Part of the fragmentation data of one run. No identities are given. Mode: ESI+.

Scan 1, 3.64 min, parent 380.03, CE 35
high [50-100%]: 311.93. low [0-15%]: 310.00.

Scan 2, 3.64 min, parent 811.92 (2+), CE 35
high [50-100%]: 737.41. mid [15-50%]: 680.89; 736.66; 788.96; 680.06; 666.60. low [0-15%]: 1165.58; 1166.54; 723.09; 728.58; 1223.58; 723.92; 794.64; 1066.38; 1222.54; 1067.51; 793.80; 738.41; 995.49; 1164.41; 1167.49; 665.66; 802.64; 996.56; 1065.43; 1360.67; 682.48; 308.17.

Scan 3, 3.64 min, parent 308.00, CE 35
high [50-100%]: 280.00; 244.07; 266.00. mid [15-50%]: 202.05. low [0-15%]: 245.14; 175.01; 209.18; 208.20; 180.09; 238.03; 216.15; 223.04.

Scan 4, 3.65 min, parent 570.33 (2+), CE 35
high [50-100%]: 541.53. low [0-15%]: 561.55; 539.58; 483.02; 505.81; 491.77; 548.40; 506.43; 449.00; 440.17; 408.30; 492.38; 872.37; 457.85.

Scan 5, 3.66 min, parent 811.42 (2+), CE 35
high [50-100%]: 736.74; 680.24. mid [15-50%]: 737.49; 788.50; 1165.59; 666.49; 681.00; 722.96. low [0-15%]: 794.02; 1164.58; 1066.44; 1222.52; 793.22; 728.01; 1166.59; 665.79; 995.50; 1065.43; 794.79; 308.26; 1223.68; 671.50; 994.56; 1221.54; 456.20; 555.25; 781.44; 1067.49.

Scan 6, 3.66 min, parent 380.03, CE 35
high [50-100%]: 311.94.

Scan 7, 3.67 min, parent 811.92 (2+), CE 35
high [50-100%]: 737.47; 680.67. mid [15-50%]: 736.69; 788.99; 723.18; 1166.53. low [0-15%]: 794.13; 1165.42; 667.00; 681.46; 666.21; 1223.49; 679.73; 1067.43; 1066.45; 1222.60; 728.13; 1164.41; 802.95; 1167.49; 728.87; 995.35; 996.50; 308.14; 1221.76; 1065.51; 724.01; 794.92.

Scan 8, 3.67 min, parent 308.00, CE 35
high [50-100%]: 279.94; 244.07. mid [15-50%]: 266.02; 202.03. low [0-15%]: 245.02; 209.24; 175.02; 208.10; 180.22; 238.03; 223.09; 216.02.

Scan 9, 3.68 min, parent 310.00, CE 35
high [50-100%]: 282.04; 246.07. mid [15-50%]: 267.92; 244.09; 204.07. low [0-15%]: 202.02; 247.07; 209.16; 177.04; 245.11; 175.05; 208.08; 210.17; 239.88; 211.11; 180.13; 225.06; 218.09; 182.15.

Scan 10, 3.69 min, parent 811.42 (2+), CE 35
high [50-100%]: 736.76; 680.23. mid [15-50%]: 737.49; 680.98; 722.85; 788.39. low [0-15%]: 1165.52; 666.23; 1164.65; 1066.46; 723.81; 727.93; 1222.55; 995.55; 1166.51; 789.13; 793.63; 1065.32; 1221.77; 794.41; 666.93; 308.27; 457.23; 1223.62; 1067.51; 1359.56; 728.65; 456.09.

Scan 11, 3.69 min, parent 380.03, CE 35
high [50-100%]: 311.91. low [0-15%]: 310.16.

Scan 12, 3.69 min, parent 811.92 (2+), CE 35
high [50-100%]: 737.54; 736.84. mid [15-50%]: 680.31; 681.06; 788.95; 1166.58; 794.15; 1165.53. low [0-15%]: 666.84; 723.46; 728.61; 666.23; 1223.58; 1222.66; 1164.47; 722.71; 1067.44; 1066.49; 1167.63; 996.56; 738.44; 995.54; 1065.42; 724.13; 802.51; 727.65; 667.52; 994.57.

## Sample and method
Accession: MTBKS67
